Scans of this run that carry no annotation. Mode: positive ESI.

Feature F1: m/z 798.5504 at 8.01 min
[184.0739, 100%], [185.0790, 35%], [146.9831, 19%], [737.4700, 16%], [739.4836, 13%], [738.5522, 12%], [374.1145, 11%], [782.5936, 11%], [339.2938, 10%], [341.3019, 10%], [626.6190, 10%], [659.6118, 10%], [193.1738, 10%], [602.5276, 9%], [123.1182, 9%], [183.8864, 9%], [341.9596, 9%], [171.0972, 9%], [184.1058, 9%], [173.0267, 8%], [125.8840, 8%], [293.9785, 8%], [655.5197, 8%], [735.5217, 8%], [779.4742, 8%], [615.4934, 8%], [659.5732, 8%], [795.4218, 8%], [661.6022, 8%], [138.0569, 7%], [195.0155, 7%], [521.5067, 7%], [614.4625, 7%], [725.5357, 7%], [604.5298, 7%], [742.5227, 7%]

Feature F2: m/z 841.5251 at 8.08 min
[184.0742, 100%], [782.5706, 27%], [780.5864, 20%], [783.5604, 16%], [654.6080, 13%], [578.5278, 12%], [237.2672, 11%], [839.6747, 11%], [351.2484, 11%], [656.5858, 10%], [222.1067, 10%], [619.9195, 10%], [58.9815, 10%], [639.4926, 10%], [724.4944, 10%], [725.6868, 10%], [204.0868, 10%], [95.0857, 9%], [781.5123, 9%], [784.5656, 9%], [184.1102, 9%], [97.0966, 9%], [186.0790, 9%], [342.9897, 9%], [659.5027, 9%], [299.0135, 9%], [703.6539, 8%], [239.2493, 8%], [265.2653, 8%], [757.5461, 8%], [126.0603, 8%], [659.5923, 8%], [467.2515, 8%], [250.2607, 8%], [551.3326, 8%], [661.6434, 8%]

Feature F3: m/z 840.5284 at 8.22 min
[184.0731, 100%], [577.5125, 43%], [782.5629, 19%], [780.5837, 13%], [264.2756, 12%], [576.4721, 11%], [783.5624, 11%], [581.5422, 11%], [666.4842, 11%], [837.6727, 10%], [123.1138, 10%], [207.9953, 10%], [565.5707, 10%], [309.0161, 10%], [104.1099, 10%], [146.9885, 10%], [680.0287, 10%], [777.5943, 9%], [837.5934, 9%], [447.0267, 9%], [538.1891, 9%], [601.5085, 9%], [810.6651, 9%], [840.5294, 9%], [570.5596, 9%], [462.0884, 9%], [366.1374, 8%], [660.5806, 8%], [784.5665, 8%], [395.8251, 8%], [562.2617, 8%], [600.5193, 8%], [780.5361, 8%], [834.5299, 8%], [526.3249, 8%], [585.4845, 8%]

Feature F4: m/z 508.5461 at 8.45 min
[508.5450, 100%], [184.0725, 24%], [133.0855, 15%], [284.2984, 14%], [256.2640, 14%], [112.0904, 13%], [381.3370, 13%], [90.0788, 12%], [378.3560, 12%], [109.1032, 11%], [125.0713, 11%], [270.3102, 10%], [326.3309, 10%], [315.9312, 10%], [340.3516, 10%], [333.1655, 9%], [430.8808, 8%], [503.7747, 8%], [365.2706, 8%], [433.1822, 8%], [255.2508, 7%], [142.9554, 7%], [478.2295, 6%], [491.4124, 6%], [505.6503, 6%], [492.5676, 6%], [506.5760, 5%]

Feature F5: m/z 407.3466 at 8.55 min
[184.0725, 100%], [264.2705, 30%], [195.1212, 21%], [111.1182, 16%], [125.0034, 13%], [170.1015, 13%], [93.0710, 12%], [203.0471, 12%], [377.2319, 12%], [290.1537, 12%], [140.0706, 11%], [292.2364, 11%], [309.2749, 11%], [177.1326, 11%], [82.0714, 11%], [159.1274, 10%], [167.0318, 10%], [229.0482, 10%], [136.0881, 10%], [267.0459, 10%], [389.2993, 10%], [369.4007, 10%], [333.3217, 9%], [204.1930, 9%], [339.1866, 9%], [219.9496, 8%], [271.2430, 8%], [163.0734, 8%], [248.1303, 8%], [118.8851, 8%], [367.2072, 8%], [394.3437, 8%], [163.0201, 8%], [270.1735, 8%], [348.1189, 8%], [368.3890, 8%]

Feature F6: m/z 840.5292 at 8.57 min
[184.0741, 100%], [782.5697, 49%], [264.2693, 25%], [577.5219, 23%], [478.3297, 22%], [783.5710, 22%], [580.5347, 21%], [780.5897, 20%], [208.0027, 19%], [146.9800, 16%], [579.5297, 16%], [644.6317, 16%], [723.5080, 16%], [778.6050, 15%], [656.5956, 15%], [655.6314, 15%], [777.5892, 14%], [184.1104, 12%], [781.5724, 12%], [654.4948, 12%], [137.0289, 12%], [682.5195, 12%], [274.0987, 11%], [185.0759, 11%], [725.3341, 11%], [86.8704, 11%], [651.5993, 11%], [653.5821, 11%], [781.5017, 11%], [363.0025, 11%], [777.7166, 11%], [135.1182, 10%], [159.0697, 10%], [204.0851, 10%], [603.5191, 10%], [245.0556, 10%]

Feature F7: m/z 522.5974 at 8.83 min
[522.5967, 100%], [425.3979, 13%], [264.2852, 11%], [136.0602, 10%], [347.2957, 9%], [202.0567, 9%], [280.1674, 9%], [271.3279, 7%], [520.5590, 7%], [135.1158, 7%], [184.0697, 6%], [285.1100, 6%], [394.7065, 6%], [478.5293, 6%], [270.3105, 6%], [503.4132, 6%], [176.0784, 6%], [340.2928, 6%], [155.0136, 5%], [379.1992, 5%], [393.7593, 5%], [381.3273, 4%], [473.8273, 4%], [508.5284, 4%]

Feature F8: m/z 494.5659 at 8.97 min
[494.5658, 100%], [293.1754, 12%], [121.0648, 11%], [121.1151, 11%], [219.0545, 11%], [282.2814, 10%], [173.0846, 10%], [221.1484, 10%], [377.4331, 10%], [474.4602, 10%], [108.0801, 9%], [132.1015, 8%], [373.9846, 8%], [442.4163, 7%], [447.5151, 7%], [184.0744, 7%], [423.1060, 7%], [284.2654, 6%], [450.2358, 6%], [270.2849, 5%], [491.0608, 5%], [452.3092, 5%]

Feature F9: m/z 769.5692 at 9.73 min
[184.0743, 100%], [769.5601, 29%], [627.5347, 15%], [760.5894, 13%], [186.0792, 12%], [164.0053, 12%], [341.3048, 11%], [767.5349, 10%], [725.5463, 10%], [766.5312, 10%], [761.6028, 9%], [767.5950, 9%], [628.5339, 8%], [542.4867, 8%], [708.4977, 7%], [169.1967, 7%], [240.2375, 7%], [767.6822, 7%], [103.8890, 7%], [112.9339, 7%], [727.5549, 7%], [758.5678, 6%], [631.5643, 6%], [754.5502, 6%], [588.5334, 6%], [185.0741, 6%], [709.5105, 6%], [762.5961, 6%], [234.9735, 6%], [543.6865, 6%], [120.9684, 6%], [125.9957, 6%], [287.1479, 6%], [643.5513, 6%], [710.5164, 5%], [748.6351, 5%]

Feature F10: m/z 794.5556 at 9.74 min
[184.0741, 100%], [666.4852, 32%], [606.5561, 32%], [185.0777, 30%], [725.5522, 28%], [726.5611, 23%], [735.5241, 21%], [651.5399, 18%], [146.9835, 17%], [605.5449, 16%], [612.4974, 14%], [782.5748, 13%], [653.5391, 13%], [542.4921, 12%], [652.5506, 11%], [790.6249, 11%], [667.4808, 10%], [543.4872, 10%], [542.5605, 10%], [164.0114, 10%], [171.1259, 10%], [184.1131, 10%], [720.5453, 10%], [723.4616, 10%], [87.0966, 9%], [123.1205, 9%], [266.2636, 9%], [483.3031, 9%], [736.4960, 9%], [95.0889, 9%], [737.4712, 9%], [173.1498, 9%], [607.3146, 9%], [186.0742, 8%], [302.9625, 8%], [507.3461, 8%]

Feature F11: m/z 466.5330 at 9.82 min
[466.5369, 100%], [125.0203, 10%], [296.1266, 10%], [211.1770, 9%], [242.1115, 8%], [450.5096, 8%], [357.1710, 8%], [209.8503, 7%], [220.1177, 7%], [184.0700, 7%], [337.7239, 6%], [463.2389, 6%], [198.0589, 5%], [243.9708, 5%], [397.2346, 5%], [340.7995, 5%], [246.9013, 4%], [337.2200, 4%], [385.4535, 4%], [346.0377, 4%]

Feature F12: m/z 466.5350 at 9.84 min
[466.5338, 100%], [255.0006, 12%], [243.2886, 11%], [184.0722, 10%], [343.0753, 10%], [214.2649, 10%], [176.9848, 9%], [401.0596, 9%], [185.8870, 9%], [440.4035, 9%], [306.1684, 9%], [349.0695, 9%], [229.0846, 9%], [242.2850, 9%], [258.0027, 8%], [267.1471, 8%], [424.3173, 8%], [323.2201, 8%], [86.0941, 7%], [207.2011, 7%], [461.6836, 7%], [283.1907, 6%], [430.2960, 6%], [416.9099, 6%], [244.2911, 5%], [323.1808, 5%], [407.2578, 5%], [418.3601, 5%]

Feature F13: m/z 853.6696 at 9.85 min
[184.0728, 100%], [853.6810, 30%], [850.6646, 29%], [851.6921, 23%], [293.9759, 23%], [432.3561, 16%], [101.0720, 16%], [306.9864, 15%], [723.4886, 14%], [782.5784, 14%], [746.1041, 14%], [781.5483, 13%], [544.5035, 13%], [599.4864, 13%], [792.5840, 13%], [146.9827, 13%], [214.0613, 13%], [666.5578, 13%], [782.5386, 13%], [218.8781, 12%], [785.5897, 12%], [267.9990, 12%], [102.0937, 12%], [851.6061, 12%], [725.5627, 12%], [642.2269, 12%], [723.6125, 12%], [575.4906, 11%], [741.5447, 11%], [788.5163, 11%], [255.2101, 11%], [296.0723, 11%], [542.4858, 11%], [783.5630, 11%], [109.0993, 11%], [579.5032, 11%]

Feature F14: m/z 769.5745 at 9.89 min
[184.0741, 100%], [627.5284, 32%], [769.5716, 27%], [767.5438, 26%], [725.5549, 19%], [758.5597, 19%], [628.5356, 17%], [766.5399, 16%], [757.5873, 15%], [758.6710, 15%], [164.0123, 14%], [630.5456, 14%], [625.5192, 13%], [629.5510, 13%], [723.5080, 13%], [86.0958, 11%], [667.4985, 11%], [759.5568, 11%], [711.5327, 11%], [408.2487, 10%], [727.5096, 10%], [598.5000, 10%], [205.1031, 10%], [341.3061, 10%], [97.1046, 10%], [120.9709, 10%], [760.5777, 10%], [582.3916, 9%], [730.3487, 9%], [185.0823, 9%], [626.5259, 9%], [754.5428, 9%], [754.5853, 9%], [139.8332, 9%], [185.8597, 9%], [575.4973, 9%]

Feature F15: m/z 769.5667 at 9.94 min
[184.0748, 100%], [769.5768, 32%], [628.5333, 32%], [627.5374, 30%], [767.5312, 26%], [709.5231, 17%], [725.5525, 15%], [625.5212, 14%], [577.5134, 11%], [758.5735, 11%], [766.5292, 11%], [627.5930, 10%], [629.5598, 10%], [721.4887, 10%], [71.8811, 10%], [760.5826, 9%], [766.6871, 9%], [603.5534, 9%], [537.1570, 9%], [230.1385, 9%], [117.0930, 8%], [371.0952, 8%], [521.0851, 8%], [164.0080, 8%], [187.0838, 8%], [270.0719, 8%], [560.4677, 8%], [598.4868, 8%], [756.5530, 8%], [632.5438, 8%], [301.2177, 7%], [609.4622, 7%], [666.4910, 7%], [689.4075, 7%], [104.1079, 7%], [220.1000, 7%]

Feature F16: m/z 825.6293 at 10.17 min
[184.0742, 100%], [825.6349, 49%], [305.9796, 48%], [146.9813, 42%], [264.2660, 40%], [640.5046, 21%], [763.4832, 21%], [630.6039, 21%], [337.2676, 19%], [209.1915, 19%], [113.0883, 18%], [331.2349, 17%], [786.6402, 17%], [822.5921, 17%], [229.0574, 17%], [823.5522, 17%], [461.3159, 17%], [208.0000, 16%], [247.2514, 16%], [633.6609, 16%], [163.1446, 16%], [249.1051, 15%], [264.3245, 15%], [355.3178, 15%], [226.9533, 14%], [552.0200, 14%], [762.6132, 14%], [390.0923, 14%], [423.1999, 14%], [562.5453, 14%], [205.1060, 13%], [618.6033, 13%], [306.9880, 13%], [764.8051, 13%], [149.1073, 13%], [206.0551, 13%]

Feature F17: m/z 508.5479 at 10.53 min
[508.5503, 100%], [256.2637, 13%], [437.4080, 8%], [254.2867, 7%], [284.2914, 7%], [504.0154, 7%], [396.4183, 7%], [404.7972, 7%], [257.2937, 7%], [411.3224, 6%], [102.0935, 6%], [116.1055, 6%], [176.0596, 6%], [203.8095, 6%], [270.3111, 6%], [324.3280, 6%], [105.0757, 6%], [283.3203, 6%], [338.1546, 6%], [465.3928, 6%], [490.5428, 6%], [449.8974, 5%], [506.5534, 5%], [270.9874, 5%], [347.7810, 5%], [357.1517, 5%], [199.1455, 5%], [256.2985, 5%], [316.7972, 5%], [242.2813, 5%], [254.2101, 5%], [307.3199, 5%], [441.1869, 5%], [205.1084, 5%], [444.7305, 5%], [506.4370, 5%]

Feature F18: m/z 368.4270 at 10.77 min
[368.4272, 100%], [324.3270, 18%], [104.0109, 11%], [186.1312, 11%], [163.0053, 10%], [134.9430, 10%], [325.3271, 9%], [240.8394, 8%], [217.0764, 7%], [162.0499, 7%], [213.1057, 7%], [366.4010, 7%], [175.0966, 7%], [178.0205, 6%], [136.0699, 6%], [262.0965, 6%], [298.1387, 6%], [320.2895, 6%], [299.1108, 6%], [291.1406, 6%], [359.7198, 6%], [85.0992, 6%], [256.1353, 6%], [177.1331, 5%], [352.1481, 5%], [72.9623, 5%], [231.2018, 5%], [233.1464, 5%], [271.1651, 5%], [302.1991, 4%], [255.1373, 4%], [364.3189, 3%]

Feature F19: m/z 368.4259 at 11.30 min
[368.4254, 100%], [324.3233, 11%], [213.1145, 10%], [85.1027, 8%], [243.0061, 7%], [267.9920, 7%], [235.0892, 7%], [176.0654, 6%], [235.1228, 6%], [325.3294, 6%], [140.0118, 6%], [189.1176, 6%], [217.0523, 5%], [310.1564, 5%], [266.1922, 5%], [323.1731, 5%], [217.1080, 5%], [319.9898, 5%], [119.0109, 5%], [124.1261, 4%], [366.2782, 4%], [87.9763, 4%], [131.0684, 4%], [226.0525, 4%], [175.1092, 3%], [53.0590, 3%], [150.1673, 3%], [306.1470, 3%]

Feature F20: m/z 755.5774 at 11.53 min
[184.0750, 100%], [697.4919, 12%], [146.9816, 11%], [755.5777, 8%], [185.0774, 8%], [258.1079, 7%], [281.1537, 7%], [158.9621, 7%], [753.5947, 6%], [95.0859, 6%], [209.1225, 6%], [239.2416, 6%], [589.5616, 6%], [467.3728, 6%], [695.3815, 6%], [695.5283, 6%], [570.5161, 6%], [352.8940, 6%], [710.4965, 6%], [752.5353, 6%], [107.0842, 5%], [272.0361, 5%], [712.3999, 5%], [551.5321, 5%], [552.5199, 5%], [117.0952, 5%], [641.5264, 5%], [337.2713, 5%], [388.1709, 5%], [588.4714, 5%], [629.5695, 5%], [181.0833, 5%], [216.9240, 5%], [479.3707, 5%], [331.9009, 5%], [504.3512, 5%]

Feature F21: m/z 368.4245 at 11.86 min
[368.4257, 100%], [324.3300, 17%], [176.0679, 10%], [325.3308, 10%], [230.1473, 7%], [112.0294, 6%], [108.0757, 6%], [147.0123, 6%], [186.9015, 6%], [203.0837, 6%], [237.0743, 6%], [184.0697, 5%], [228.1823, 5%], [101.0677, 5%], [241.0699, 5%], [162.0544, 4%], [352.1692, 4%], [172.0867, 4%], [240.0433, 4%], [214.0927, 4%], [241.1224, 4%], [135.0049, 4%], [231.0559, 4%], [112.1283, 3%], [237.0988, 3%], [242.1421, 3%], [171.0842, 3%], [345.8894, 3%], [192.0290, 2%], [325.9554, 2%]

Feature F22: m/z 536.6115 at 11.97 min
[536.6067, 100%], [282.2818, 60%], [281.2951, 44%], [264.2701, 43%], [284.2919, 25%], [282.3127, 22%], [533.3321, 20%], [281.2501, 19%], [271.1252, 17%], [492.5544, 17%], [132.0054, 17%], [116.1056, 16%], [479.3038, 16%], [240.2591, 16%], [520.5861, 15%], [162.0470, 14%], [317.8174, 14%], [125.1381, 13%], [298.3096, 13%], [299.1169, 13%], [302.3193, 13%], [207.1207, 13%], [285.3486, 12%], [387.1882, 12%], [520.5317, 12%], [80.9568, 12%], [80.9783, 12%], [176.0669, 12%], [254.2484, 12%], [278.9047, 12%], [133.0099, 12%], [264.7090, 12%], [288.1256, 12%], [518.3887, 12%], [358.9426, 11%], [520.6269, 11%]

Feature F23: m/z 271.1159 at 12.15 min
[148.0869, 100%], [230.1445, 27%], [189.1107, 25%], [141.1006, 16%], [213.1459, 16%], [104.0593, 15%], [136.0858, 14%], [134.0137, 14%], [211.1127, 14%], [255.1177, 14%], [112.0548, 14%], [121.0778, 14%], [156.0556, 13%], [194.9602, 13%], [149.0683, 12%], [170.0848, 12%], [100.1089, 12%], [161.1070, 12%], [201.1115, 12%], [221.9767, 12%], [229.1415, 12%], [231.1427, 12%], [131.0591, 12%], [142.0515, 12%], [159.0673, 12%], [188.1158, 12%], [145.0763, 11%], [190.1223, 11%], [191.0976, 11%], [155.0590, 11%], [169.0546, 10%], [187.0959, 9%], [147.0776, 9%], [184.0862, 9%], [190.0976, 9%], [175.0988, 9%]

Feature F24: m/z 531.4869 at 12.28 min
[531.4894, 100%], [529.3749, 23%], [158.9701, 23%], [514.9381, 18%], [529.4073, 16%], [194.0182, 16%], [90.9775, 15%], [139.1222, 15%], [87.9896, 15%], [210.0179, 14%], [214.0179, 14%], [280.9709, 13%], [229.9462, 13%], [277.1653, 13%], [529.5466, 13%], [104.0109, 12%], [213.0942, 12%], [132.9897, 12%], [386.9898, 11%], [162.0525, 11%], [359.9574, 11%], [528.4543, 11%], [528.5869, 11%], [494.5256, 10%], [450.4390, 10%], [308.3326, 10%], [111.1122, 9%], [261.1320, 9%], [333.0578, 9%], [135.0022, 9%], [156.1579, 9%], [308.3011, 8%], [316.7914, 8%], [528.5484, 8%], [265.2663, 8%], [529.2726, 8%]

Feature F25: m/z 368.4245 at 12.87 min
[368.4223, 100%], [324.3266, 25%], [325.3299, 21%], [109.1030, 11%], [176.0647, 11%], [135.9511, 11%], [231.1282, 10%], [160.0336, 10%], [184.9796, 10%], [87.9722, 9%], [276.0433, 9%], [341.1254, 9%], [230.1441, 9%], [293.1404, 9%], [216.1129, 8%], [272.1468, 8%], [255.1203, 8%], [163.0477, 7%], [251.1260, 7%], [285.1265, 6%], [265.0967, 6%], [163.0122, 4%], [365.9011, 4%]

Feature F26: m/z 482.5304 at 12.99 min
[482.5297, 100%], [480.5506, 74%], [254.2829, 24%], [257.3200, 16%], [159.0952, 15%], [255.2844, 15%], [243.2918, 14%], [464.5228, 14%], [230.2567, 13%], [132.9896, 13%], [466.5143, 13%], [176.0632, 13%], [350.9962, 12%], [78.8991, 12%], [324.3578, 12%], [282.3419, 11%], [402.2072, 11%], [271.3287, 11%], [354.3373, 10%], [283.2611, 10%], [109.0973, 10%], [229.2653, 10%], [251.0577, 10%], [163.0002, 9%], [223.0565, 9%], [147.0128, 9%], [226.2533, 9%], [228.2641, 9%], [270.0010, 9%], [242.2573, 9%], [400.2044, 9%], [265.0428, 8%], [465.5241, 8%], [371.4445, 8%], [354.9924, 8%], [466.5486, 8%]

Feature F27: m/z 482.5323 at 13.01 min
[482.5326, 100%], [480.5500, 66%], [258.2837, 13%], [303.1221, 11%], [88.9111, 10%], [162.0446, 10%], [255.2799, 10%], [317.3112, 10%], [424.8906, 9%], [265.0328, 9%], [329.1653, 9%], [444.7106, 9%], [464.5211, 8%], [254.2836, 8%], [465.5372, 8%], [286.3034, 8%], [480.6628, 8%], [163.0025, 8%], [242.2911, 7%], [413.2082, 7%], [466.5365, 7%], [226.2561, 7%], [286.3404, 7%], [223.0269, 7%], [256.2622, 7%], [429.7888, 7%], [281.1571, 7%], [282.3249, 7%], [207.0551, 6%], [402.2108, 6%], [425.3333, 6%], [228.2549, 6%], [254.0491, 6%], [398.9801, 6%], [476.2719, 5%], [480.2016, 5%]

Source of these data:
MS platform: maXis
Run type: blank
Dataset: 3D WinCF Tubes
